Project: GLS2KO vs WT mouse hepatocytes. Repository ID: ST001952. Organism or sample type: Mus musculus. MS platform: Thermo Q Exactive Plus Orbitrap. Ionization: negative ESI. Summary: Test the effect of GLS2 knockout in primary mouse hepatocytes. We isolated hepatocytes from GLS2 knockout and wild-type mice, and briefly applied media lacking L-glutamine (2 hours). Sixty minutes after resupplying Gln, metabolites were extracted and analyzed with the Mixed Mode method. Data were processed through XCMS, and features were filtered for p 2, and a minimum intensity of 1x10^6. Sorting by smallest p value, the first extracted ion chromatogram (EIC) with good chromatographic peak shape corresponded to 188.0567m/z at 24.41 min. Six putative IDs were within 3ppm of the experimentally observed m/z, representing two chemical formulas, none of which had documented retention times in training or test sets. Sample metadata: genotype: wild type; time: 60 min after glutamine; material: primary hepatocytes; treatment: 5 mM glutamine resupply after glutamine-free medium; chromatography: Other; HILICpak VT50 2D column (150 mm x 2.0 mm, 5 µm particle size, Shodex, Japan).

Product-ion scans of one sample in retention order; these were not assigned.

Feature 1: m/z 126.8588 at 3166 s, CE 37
126.7563=10
126.9053=1000
127.0492=11

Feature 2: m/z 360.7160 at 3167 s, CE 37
70.7001=46
80.2347=45
126.9056=896
156.7198=45
167.0033=45
360.7160=1000

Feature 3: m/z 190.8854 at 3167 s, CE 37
50.0023=46
59.0695=47
78.1003=44
174.8903=306
190.8852=1000

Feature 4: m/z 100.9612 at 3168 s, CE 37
84.9515=1000

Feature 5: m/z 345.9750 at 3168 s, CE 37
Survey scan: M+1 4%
62.0208=89
100.9464=1000
262.0757=92
314.1576=107

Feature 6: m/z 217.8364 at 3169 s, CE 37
54.7483=37
93.5701=40
116.2959=42
126.9053=479
128.2754=49
173.8996=46
182.2673=41
217.8370=1000

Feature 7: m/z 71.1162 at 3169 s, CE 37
55.2210=1000
64.4459=942

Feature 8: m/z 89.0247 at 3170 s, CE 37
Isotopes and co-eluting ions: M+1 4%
61.6093=498
89.0249=1000

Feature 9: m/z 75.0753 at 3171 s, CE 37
72.9934=1000

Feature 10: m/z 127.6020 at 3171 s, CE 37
78.9206=897
99.1087=1000
104.9110=913

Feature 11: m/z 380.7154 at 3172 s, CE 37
126.9054=1000
380.7157=137

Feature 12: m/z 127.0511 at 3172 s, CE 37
126.9054=1000
127.0495=8

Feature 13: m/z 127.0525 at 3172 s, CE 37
126.9054=1000
127.0516=10

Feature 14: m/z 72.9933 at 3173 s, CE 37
60.4056=213
71.2432=583
71.2472=459
72.9934=1000

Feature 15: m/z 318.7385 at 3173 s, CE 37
71.6409=168
73.2841=34
126.9058=217
138.5578=46
196.4713=38
318.7384=1000

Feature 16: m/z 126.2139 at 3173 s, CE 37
65.6312=204
72.6141=312
82.0401=238
82.1080=212
96.8436=267
126.2135=1000

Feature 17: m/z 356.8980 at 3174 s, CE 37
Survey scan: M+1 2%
126.9055=1000

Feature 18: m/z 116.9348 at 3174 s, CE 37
67.9050=54
73.0297=295
99.9260=111
116.9353=1000

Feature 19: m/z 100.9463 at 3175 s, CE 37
84.9514=41
100.9463=1000

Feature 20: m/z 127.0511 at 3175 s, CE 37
126.9054=1000

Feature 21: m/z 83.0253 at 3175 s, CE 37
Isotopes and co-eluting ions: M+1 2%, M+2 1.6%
67.2044=897
70.3367=934
71.8380=1000

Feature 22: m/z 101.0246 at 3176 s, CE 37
84.9514=1000

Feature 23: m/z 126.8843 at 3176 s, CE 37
126.9053=1000
127.0499=11

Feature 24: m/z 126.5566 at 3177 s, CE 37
126.9054=1000

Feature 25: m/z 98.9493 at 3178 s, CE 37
82.9544=45
98.9494=1000

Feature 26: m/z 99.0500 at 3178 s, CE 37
82.9544=1000

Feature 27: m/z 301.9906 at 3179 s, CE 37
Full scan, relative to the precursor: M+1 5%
126.9054=1000

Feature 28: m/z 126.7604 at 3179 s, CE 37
126.9055=1000

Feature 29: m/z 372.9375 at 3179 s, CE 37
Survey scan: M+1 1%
126.9054=1000

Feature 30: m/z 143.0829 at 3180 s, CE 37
55.3695=885
81.5303=986
86.4869=897
86.6193=1000
103.1192=986
126.6301=955

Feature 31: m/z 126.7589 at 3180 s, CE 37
126.9054=1000

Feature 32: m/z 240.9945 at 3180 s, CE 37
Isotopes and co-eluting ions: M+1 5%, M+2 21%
50.5826=53
56.7168=60
59.2513=57
60.8553=56
72.3178=73
75.0088=1000
98.3738=62
115.1928=72

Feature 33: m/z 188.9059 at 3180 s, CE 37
64.8837=854
68.9944=876
74.0999=790
172.9159=1000

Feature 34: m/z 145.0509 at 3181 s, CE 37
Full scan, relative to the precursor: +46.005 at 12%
57.3701=632
58.6133=658
68.6025=620
70.5794=630
72.3560=1000
72.3594=987
72.8014=594
73.0342=554
76.1332=724
102.2790=677
143.0648=704

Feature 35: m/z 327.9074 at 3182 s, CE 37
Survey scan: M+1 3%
126.9054=1000

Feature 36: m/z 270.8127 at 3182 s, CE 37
126.9054=1000

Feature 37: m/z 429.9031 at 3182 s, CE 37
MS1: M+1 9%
50.8139=38
55.5395=32
65.5714=34
78.6544=32
90.3964=36
108.8547=38
126.9052=1000
269.4039=37

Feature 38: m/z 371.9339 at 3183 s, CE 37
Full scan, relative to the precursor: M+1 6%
126.9053=1000

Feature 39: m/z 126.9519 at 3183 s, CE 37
126.9054=1000
127.0492=8

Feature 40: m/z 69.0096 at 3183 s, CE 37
51.6574=506
54.3065=525
59.3723=551
69.0095=1000

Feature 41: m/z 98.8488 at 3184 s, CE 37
82.9544=1000

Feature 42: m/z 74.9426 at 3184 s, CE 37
72.9933=1000
74.9410=67

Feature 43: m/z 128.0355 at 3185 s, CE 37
52.4515=139
60.4618=126
66.6286=175
72.7317=178
74.3437=139
82.5452=150
102.0203=128
106.1768=140
107.7302=137
128.0359=1000

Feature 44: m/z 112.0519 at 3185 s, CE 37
61.5753=116
65.5669=125
70.8978=109
73.2979=113
74.8116=117
76.8335=107
79.4821=101
82.1730=98
97.9304=110
112.0520=1000

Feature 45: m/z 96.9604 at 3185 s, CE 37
51.2956=33
60.3549=28
72.4137=61
72.4174=54
79.9573=41
96.9604=1000

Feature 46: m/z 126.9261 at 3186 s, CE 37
126.9054=1000

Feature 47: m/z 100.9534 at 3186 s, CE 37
84.9514=1000

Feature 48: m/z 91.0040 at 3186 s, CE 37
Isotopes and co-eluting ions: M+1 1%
58.8966=1000
66.1068=920
78.9983=989

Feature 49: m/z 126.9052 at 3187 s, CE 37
126.9054=1000

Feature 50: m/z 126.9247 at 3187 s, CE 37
126.9054=1000

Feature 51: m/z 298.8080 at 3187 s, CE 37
53.7871=171
59.8125=189
81.8948=198
126.9052=1000
139.3844=196

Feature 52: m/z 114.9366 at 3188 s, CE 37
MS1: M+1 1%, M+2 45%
56.8763=21
72.4168=33
74.2835=24
76.2978=21
77.7514=24
114.9367=1000

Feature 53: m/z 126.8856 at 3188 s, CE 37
126.9054=1000
127.0495=6

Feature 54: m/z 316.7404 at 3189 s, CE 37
53.6557=19
54.4080=15
58.4150=15
67.3062=14
70.5202=194
97.3816=24
101.3871=14
126.9055=196
316.7405=1000

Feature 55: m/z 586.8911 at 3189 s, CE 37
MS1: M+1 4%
51.3175=42
63.8236=47
64.6717=46
67.7495=42
126.9055=1000
131.9189=43
138.5389=43
202.4616=44
341.0393=48

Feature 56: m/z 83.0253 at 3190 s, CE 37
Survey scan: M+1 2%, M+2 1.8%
72.6349=50
72.6385=47
83.0253=1000

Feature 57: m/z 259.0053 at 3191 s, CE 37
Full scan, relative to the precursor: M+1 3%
75.0091=1000
109.9487=165
112.9855=250
134.0424=177

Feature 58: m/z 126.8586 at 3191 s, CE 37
126.9054=1000

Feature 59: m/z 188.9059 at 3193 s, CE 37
88.3726=107
89.4117=104
95.4391=101
95.8312=102
102.2121=103
103.8447=102
111.0095=112
134.3878=111
146.5352=132
146.6586=128
174.8906=1000

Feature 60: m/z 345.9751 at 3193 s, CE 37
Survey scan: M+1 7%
72.8426=83
78.1989=84
100.9464=1000
127.7593=87
269.4306=81
306.8924=75

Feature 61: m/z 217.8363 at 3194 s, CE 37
58.9271=39
87.9229=37
126.9055=391
217.8365=1000

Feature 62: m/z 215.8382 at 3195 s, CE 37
126.9054=567
215.8383=1000

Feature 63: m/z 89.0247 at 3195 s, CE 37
52.8894=555
54.4251=661
60.1947=522
60.2139=521
63.8553=527
78.2257=532
86.4711=640
89.0246=1000

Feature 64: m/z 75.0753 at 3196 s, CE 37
72.9932=1000

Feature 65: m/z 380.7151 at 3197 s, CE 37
126.9054=1000
380.7156=131

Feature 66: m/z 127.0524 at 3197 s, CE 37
126.9054=1000
127.0490=9

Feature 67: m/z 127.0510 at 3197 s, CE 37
126.9054=1000
127.0496=11

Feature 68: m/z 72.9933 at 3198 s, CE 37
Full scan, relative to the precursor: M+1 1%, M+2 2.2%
51.3396=193
67.0889=158
72.9932=1000

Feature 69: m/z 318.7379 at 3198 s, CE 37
126.9057=190
237.1579=45
308.0282=38
318.7380=1000

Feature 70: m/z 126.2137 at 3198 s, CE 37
72.4022=710
77.2663=619
126.2174=1000

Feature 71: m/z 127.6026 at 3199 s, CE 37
69.9775=1000
81.9361=874
85.9226=965

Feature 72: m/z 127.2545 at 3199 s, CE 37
126.9054=1000

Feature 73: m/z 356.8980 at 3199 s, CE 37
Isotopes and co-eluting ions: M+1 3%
126.9054=1000

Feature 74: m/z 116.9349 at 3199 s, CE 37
73.0297=336
116.9350=1000
